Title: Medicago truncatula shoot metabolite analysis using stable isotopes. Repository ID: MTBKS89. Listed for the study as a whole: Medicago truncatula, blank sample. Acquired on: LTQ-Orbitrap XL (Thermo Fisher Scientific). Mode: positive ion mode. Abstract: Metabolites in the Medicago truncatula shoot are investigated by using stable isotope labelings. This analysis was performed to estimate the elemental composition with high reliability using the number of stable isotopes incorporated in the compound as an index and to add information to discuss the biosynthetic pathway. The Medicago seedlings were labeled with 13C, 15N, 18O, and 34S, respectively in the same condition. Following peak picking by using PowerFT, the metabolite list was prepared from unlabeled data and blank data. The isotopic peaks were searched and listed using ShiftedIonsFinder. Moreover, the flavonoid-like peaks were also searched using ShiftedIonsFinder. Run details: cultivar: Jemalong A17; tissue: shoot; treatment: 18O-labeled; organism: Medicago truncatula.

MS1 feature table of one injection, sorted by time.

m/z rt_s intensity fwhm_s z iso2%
266.103 1521 5.3e5 9 1 -
457.207 1521 4.4e5 12 - -
1133.565 1521 3.4e5 9 1 -
603.214 1521 3.4e5 11 - -
441.201 1521 3.0e5 9 - -
439.197 1521 1.8e5 9 - -
989.511 1521 1.3e5 14 - -
1131.561 1521 1.3e5 11 - -
1289.593 1521 1.2e5 11 1 -
193.147 1521 1.2e5 12 - -
646.268 1521 1.0e5 9 2 -
1263.603 1523 5.1e5 9 1 -
1105.508 1523 4.5e5 9 1 19
1237.550 1523 4.1e5 9 1 27
1284.638 1523 3.5e5 11 1 32
1254.578 1523 2.9e5 9 1 24
651.279 1523 2.8e5 9 2 -
638.252 1523 2.7e5 9 2 -
735.256 1523 2.5e5 17 1 18
1282.634 1523 2.2e5 11 1 -
1253.582 1523 1.9e5 11 - -
1251.581 1523 1.7e5 11 - -
1261.599 1523 1.7e5 9 1 -
1119.538 1523 1.3e5 11 1 91
1287.592 1523 1.1e5 21 1 -
140.846 1523 1.1e5 13 - -
459.223 1525 4.7e5 9 1 -
973.466 1525 3.3e5 13 1 -
485.214 1525 2.0e5 9 1 -
483.209 1525 1.9e5 9 - -
645.268 1525 1.1e5 7 - -
1249.576 1525 1.1e5 9 1 -
857.418 1528 6.1e5 11 1 -
1157.500 1528 5.9e5 11 1 19
989.460 1528 5.2e5 11 1 16
695.365 1528 4.6e5 11 1 9
473.327 1528 3.1e5 13 1 -
126.169 1528 2.7e5 11 - -
841.423 1528 2.6e5 13 1 -
399.248 1528 2.3e5 13 1 -
416.275 1528 2.1e5 9 - -
501.322 1528 2.0e5 11 1 -
421.230 1528 1.7e5 11 1 -
677.354 1528 1.6e5 13 1 -
801.177 1530 6.9e5 10 1 -
502.287 1530 6.7e5 8 1 12
771.166 1530 6.5e5 13 1 -
485.260 1530 4.1e5 8 1 15
177.149 1530 2.5e5 8 - -
507.242 1530 2.2e5 8 1 -
769.162 1530 1.5e5 13 1 -
659.328 1530 1.1e5 8 - -
442.583 1530 1.0e5 10 - -
488.271 1532 1.4e5 10 - -
799.173 1532 1.1e5 10 1 -
1237.601 1534 5.6e5 11 1 30
1105.559 1534 4.9e5 11 1 31
1103.555 1534 3.8e5 11 1 -
638.278 1534 3.1e5 11 2 -
1091.529 1534 2.9e5 11 1 26
1223.571 1534 2.3e5 11 1 29
1209.581 1534 2.2e5 8 1 38
1101.550 1534 1.9e5 11 1 -
959.486 1534 1.4e5 8 1 -
943.506 1534 1.4e5 10 1 -
658.791 1534 1.3e5 11 2 -
941.502 1534 1.1e5 10 1 -
631.765 1534 1.1e5 8 - -
1235.597 1536 4.1e5 11 1 -
1254.628 1536 3.2e5 11 1 34
1233.593 1536 2.5e5 11 1 -
637.276 1536 2.5e5 9 2 -
973.516 1536 2.4e5 11 1 -
1252.624 1536 2.3e5 11 1 -
1250.620 1536 1.5e5 11 1 -
636.274 1536 1.3e5 11 2 -
971.512 1536 1.3e5 11 - -
1231.588 1536 1.2e5 11 1 -
1259.583 1536 1.1e5 11 1 -
635.306 1538 7.0e5 9 2 -
1133.565 1538 5.7e5 9 1 -
603.214 1538 5.6e5 11 1 -
1271.608 1538 4.8e5 9 1 34
1152.596 1538 3.8e5 9 1 25
1269.605 1538 3.8e5 9 1 -
587.262 1538 3.1e5 9 2 -
633.302 1538 3.0e5 9 2 -
634.304 1538 2.9e5 9 2 -
1150.592 1538 2.4e5 9 1 -
488.260 1538 2.3e5 11 - -
1131.561 1538 2.3e5 11 1 -
586.260 1538 2.3e5 9 2 -
335.161 1538 2.0e5 11 - -
1157.551 1538 1.6e5 9 1 29
441.161 1538 1.4e5 13 - -
655.281 1538 1.4e5 9 2 -
207.060 1538 1.3e5 11 - -
471.172 1538 1.2e5 11 - -
357.155 1540 4.9e5 11 1 -
443.178 1540 3.8e5 9 1 -
135.117 1540 2.9e5 9 - -
271.154 1540 2.5e5 11 - -
253.144 1540 2.4e5 11 - -
191.143 1540 2.3e5 11 - -
481.194 1540 2.3e5 9 - -
436.218 1540 2.2e5 9 - -
421.196 1540 2.2e5 9 - -
230.075 1540 2.1e5 9 - -
249.061 1540 1.9e5 11 - -
235.133 1540 1.6e5 11 - -
493.215 1540 1.6e5 9 - -
471.233 1540 1.5e5 9 - -
153.128 1540 1.4e5 9 - -
476.238 1540 1.4e5 11 - -
441.174 1540 1.4e5 9 - -
155.132 1540 1.1e5 9 - -
231.050 1540 1.1e5 16 - -
421.138 1545 7.0e5 11 1 23
1127.490 1545 6.3e5 11 1 20
677.354 1545 4.4e5 9 1 -
827.407 1545 4.4e5 11 1 13
592.744 1545 3.8e5 11 2 -
631.349 1545 2.4e5 9 - -
463.232 1545 2.1e5 9 - -
461.227 1545 1.7e5 9 - -
987.495 1545 1.7e5 9 1 27
649.359 1545 1.4e5 11 - -
478.254 1547 3.1e5 11 - -
419.134 1547 3.0e5 11 1 -
1119.538 1547 2.6e5 9 1 -
579.246 1547 1.8e5 11 2 -
175.148 1547 1.6e5 11 - -
483.209 1547 1.5e5 11 - -
1117.535 1547 1.5e5 12 1 -
335.134 1549 5.6e5 9 - -
433.194 1549 4.8e5 9 1 -
337.138 1549 3.1e5 9 - -
224.081 1549 3.0e5 9 - -
225.083 1549 2.0e5 9 - -
521.118 1549 1.8e5 9 - -
521.107 1552 2.0e5 9 - -
841.474 1556 6.9e5 10 1 10
531.358 1556 5.8e5 14 1 -
811.463 1556 5.2e5 12 1 11
943.506 1556 5.2e5 12 1 13
813.428 1556 4.8e5 10 1 13
483.348 1556 4.5e5 14 1 -
679.421 1556 4.3e5 12 1 -
122.840 1556 3.8e5 12 - -
825.454 1556 3.8e5 12 1 -
513.347 1556 3.5e5 12 1 -
573.204 1556 3.1e5 12 1 -
665.404 1556 2.8e5 10 1 -
1118.577 1556 2.8e5 22 1 -
1099.546 1556 2.8e5 17 1 -
441.161 1556 2.6e5 12 - -
839.469 1556 2.4e5 12 - -
279.108 1556 2.2e5 17 1 -
941.501 1556 2.2e5 12 1 -
809.459 1556 2.2e5 12 1 -
463.333 1556 2.0e5 12 - -
1125.034 1556 2.0e5 12 2 -
122.952 1556 2.0e5 12 - -
481.344 1556 2.0e5 14 1 -
929.476 1556 2.0e5 12 1 -
108.169 1556 1.9e5 12 - -
651.375 1556 1.8e5 17 1 -
1117.516 1556 1.8e5 12 2 -
677.416 1556 1.6e5 12 1 -
511.343 1556 1.6e5 14 - -
570.754 1556 1.5e5 19 - -
695.415 1556 1.4e5 14 - -
1124.032 1556 1.4e5 12 - -
122.617 1556 1.4e5 12 - -
121.281 1556 1.4e5 10 - -
953.502 1556 1.3e5 12 1 -
411.150 1556 1.3e5 12 - -
823.450 1556 1.3e5 12 1 -
663.400 1556 1.2e5 12 1 -
619.382 1556 1.0e5 19 1 -
571.254 1559 6.2e5 19 2 -
1127.541 1559 5.3e5 17 1 19
1113.510 1559 2.6e5 14 1 24
1126.539 1559 1.9e5 17 - -
124.732 1559 1.2e5 12 - -
471.233 1561 4.7e5 10 1 -
488.260 1561 3.5e5 12 1 -
493.215 1561 2.7e5 10 - -
442.265 1561 1.6e5 7 - -
506.210 1564 6.3e5 10 2 -
677.354 1564 4.8e5 17 1 -
501.322 1564 4.7e5 12 1 -
827.408 1564 4.1e5 7 - -
631.349 1564 2.7e5 12 - -
649.360 1564 2.3e5 10 - -
570.252 1564 2.2e5 19 - -
455.316 1564 2.0e5 19 - -
569.250 1564 1.1e5 17 2 -
459.212 1564 1.1e5 10 - -
995.448 1566 6.3e5 10 1 19
526.723 1566 3.8e5 10 2 -
1057.419 1566 1.3e5 10 - -
1116.573 1566 1.1e5 19 1 -
773.171 1569 5.6e5 12 1 24
771.167 1569 2.1e5 12 1 -
433.139 1569 1.8e5 10 - -
1106.541 1569 1.7e5 7 - -
632.247 1569 1.5e5 10 - -
523.171 1569 1.1e5 10 - -
615.220 1569 1.1e5 10 - -
653.285 1571 1.8e5 10 - -
655.290 1571 1.5e5 10 - -
979.526 1571 1.3e5 7 - -
185.115 1573 1.9e5 12 - -
505.233 1573 1.8e5 12 2 -
663.401 1573 1.8e5 12 1 -
525.746 1573 1.7e5 12 2 -
107.070 1573 1.3e5 12 - -
992.416 1576 6.3e5 12 1 15
513.347 1576 6.3e5 12 1 -
988.538 1576 6.2e5 14 1 -
839.469 1576 5.9e5 12 1 -
995.498 1576 5.5e5 14 1 -
695.415 1576 5.1e5 12 1 -
665.404 1576 4.8e5 9 1 -
506.235 1576 4.8e5 14 2 -
108.169 1576 4.0e5 12 - -
976.511 1576 3.8e5 14 1 20
526.748 1576 3.8e5 12 2 -
809.459 1576 3.8e5 12 1 -
463.333 1576 3.8e5 12 1 -
825.454 1576 3.8e5 12 1 -
441.161 1576 3.7e5 12 1 -
529.354 1576 3.6e5 12 1 -
797.433 1576 3.5e5 12 1 -
677.416 1576 3.4e5 12 1 -
481.344 1576 3.4e5 12 1 -
1057.469 1576 3.1e5 14 1 16
993.494 1576 3.1e5 12 1 -
665.391 1576 3.0e5 29 1 -
813.428 1576 2.8e5 12 1 9
967.503 1576 2.7e5 12 1 -
547.262 1576 2.6e5 14 2 -
511.343 1576 2.4e5 12 1 -
693.411 1576 2.3e5 12 1 -
837.465 1576 2.1e5 12 1 -
108.280 1576 2.0e5 9 - -
981.468 1576 1.9e5 14 1 -
986.534 1576 1.9e5 14 1 -
953.501 1576 1.7e5 12 1 -
107.946 1576 1.6e5 14 - -
992.992 1576 1.5e5 9 - -
681.386 1576 1.4e5 12 1 -
499.220 1576 1.4e5 14 2 -
615.391 1576 1.3e5 9 - -
675.410 1576 1.3e5 12 1 -
461.329 1576 1.3e5 12 1 -
991.989 1576 1.3e5 9 - -
807.455 1576 1.3e5 12 1 -
527.350 1576 1.2e5 12 - -
106.610 1576 1.2e5 9 - -
659.405 1576 1.2e5 9 - -
1055.464 1576 1.1e5 12 1 -
479.340 1576 1.1e5 9 - -
1001.460 1580 3.9e5 9 1 15
799.362 1580 2.2e5 9 - -
1018.486 1580 1.2e5 9 - -
803.181 1583 5.7e5 9 1 -
617.366 1583 2.3e5 34 1 -
532.232 1583 2.1e5 12 1 -
530.228 1583 1.7e5 12 1 -
567.149 1583 1.7e5 12 - -
615.362 1583 1.6e5 32 1 -
655.300 1583 1.2e5 14 1 -
801.177 1583 1.2e5 12 - -
569.153 1585 3.4e5 9 - -
553.217 1585 1.1e5 9 - -
653.295 1585 1.1e5 12 1 -
520.233 1587 4.5e5 12 2 -
325.059 1587 1.5e5 10 - -
518.228 1587 1.2e5 10 - -
1018.537 1590 6.6e5 10 1 15
997.503 1590 3.9e5 12 1 -
839.458 1590 3.7e5 10 1 -
1016.533 1590 3.0e5 10 1 -
987.481 1590 2.9e5 10 1 -
1023.493 1590 2.5e5 10 1 -
519.230 1590 2.2e5 10 2 -
1021.489 1590 1.3e5 10 1 -
1014.529 1590 1.3e5 10 - -
524.296 1590 1.2e5 12 - -
711.281 1592 5.5e5 10 2 -
1251.566 1592 3.1e5 10 1 25
671.284 1592 2.8e5 12 1 102
1383.608 1592 2.8e5 10 1 -
167.013 1592 2.5e5 96 - -
491.199 1592 2.3e5 10 - -
486.244 1592 2.1e5 10 - -
1400.635 1592 1.9e5 10 1 -
1119.523 1592 1.8e5 10 1 -
302.160 1592 1.8e5 12 - -
669.280 1592 1.3e5 12 1 -
637.290 1595 2.7e5 10 1 -
635.286 1595 1.5e5 12 1 -
461.166 1597 6.0e5 9 1 32
483.148 1597 3.4e5 9 - -
125.986 1597 1.7e5 96 - -
709.187 1597 1.7e5 12 1 29
250.060 1597 1.6e5 9 - -
710.304 1597 1.2e5 9 - -
443.155 1597 1.2e5 9 - -
485.152 1597 1.0e5 9 - -
668.384 1599 3.1e5 9 1 -
673.340 1599 2.5e5 9 - -
385.232 1599 1.8e5 9 - -
666.380 1599 1.2e5 9 - -
651.358 1599 1.2e5 9 - -
653.285 1602 6.1e5 11 1 52
651.281 1602 3.4e5 11 1 -
530.216 1604 4.4e5 8 1 -
528.212 1604 2.2e5 11 1 -
111.117 1604 1.1e5 6 - -
233.080 1606 2.2e5 10 - -
204.059 1606 1.1e5 10 - -
231.050 1608 6.6e5 10 1 10
523.196 1608 5.3e5 10 1 8
483.245 1608 5.1e5 10 1 -
969.490 1608 4.9e5 8 - -
991.473 1608 4.1e5 8 - -
504.222 1608 3.9e5 8 - -
127.039 1608 2.9e5 12 - -
105.018 1608 2.7e5 10 - -
129.128 1608 2.3e5 10 - -
967.487 1608 1.8e5 8 - -
528.302 1608 1.7e5 10 - -
210.047 1608 1.7e5 10 - -
261.099 1608 1.5e5 10 - -
971.495 1608 1.4e5 10 - -
323.123 1608 1.4e5 10 - -
467.238 1608 1.2e5 10 - -
483.233 1608 1.1e5 12 - -
305.112 1608 1.1e5 10 - -
683.401 1610 1.9e5 8 1 -
781.416 1610 1.3e5 8 - -
521.348 1610 1.2e5 8 1 -
767.386 1610 1.1e5 8 - -
700.428 1610 1.1e5 8 - -
361.184 1612 3.4e5 8 - -
356.228 1612 3.1e5 10 - -
572.249 1612 2.3e5 8 2 -
1127.526 1612 1.6e5 8 1 -
695.365 1612 1.2e5 10 - -
602.266 1612 1.1e5 8 - -
827.444 1614 1.0e5 8 - -
985.539 1616 5.5e5 10 1 38
571.261 1616 4.9e5 9 1 18
983.535 1616 4.4e5 10 1 -
977.522 1616 3.8e5 8 1 -
395.119 1616 2.6e5 9 1 -
177.149 1616 2.4e5 13 - -
609.208 1616 2.2e5 9 1 -
425.202 1616 1.9e5 11 1 19
590.234 1616 1.6e5 7 - -
247.045 1616 1.6e5 9 - -
333.119 1616 1.5e5 9 - -
975.518 1616 1.2e5 8 1 -
461.200 1618 6.8e5 9 1 13
487.316 1618 5.0e5 7 1 6
549.150 1618 4.9e5 9 1 -
351.129 1618 4.2e5 11 1 15
305.107 1618 3.7e5 9 2 -
1251.567 1618 3.7e5 7 1 27
369.140 1618 2.9e5 9 1 15
1158.541 1618 2.4e5 7 - -
456.245 1618 2.2e5 9 1 -
645.260 1618 2.1e5 11 2 -
1268.593 1618 1.8e5 9 1 27
325.263 1618 1.4e5 9 - -
317.124 1618 1.4e5 9 - -
276.086 1618 1.4e5 9 - -
1160.546 1618 1.3e5 7 - -
616.318 1618 1.1e5 9 - -
201.040 1618 1.1e5 11 - -
268.575 1618 1.1e5 9 - -
1131.524 1618 1.1e5 7 1 -
588.196 1619 6.5e5 9 1 19
593.151 1619 3.5e5 9 1 -
586.191 1619 3.3e5 9 1 -
591.147 1619 1.6e5 9 1 -
728.291 1619 1.5e5 9 - -
305.062 1619 1.4e5 9 - -
307.252 1619 1.1e5 20 1 -
773.171 1621 1.8e5 11 1 29
207.159 1623 6.2e5 12 1 -
579.227 1623 4.9e5 8 1 18
516.302 1623 4.9e5 10 1 -
501.322 1623 4.8e5 8 1 -
252.217 1623 4.7e5 10 1 -
663.375 1623 4.2e5 8 1 -
224.186 1623 3.6e5 12 1 -
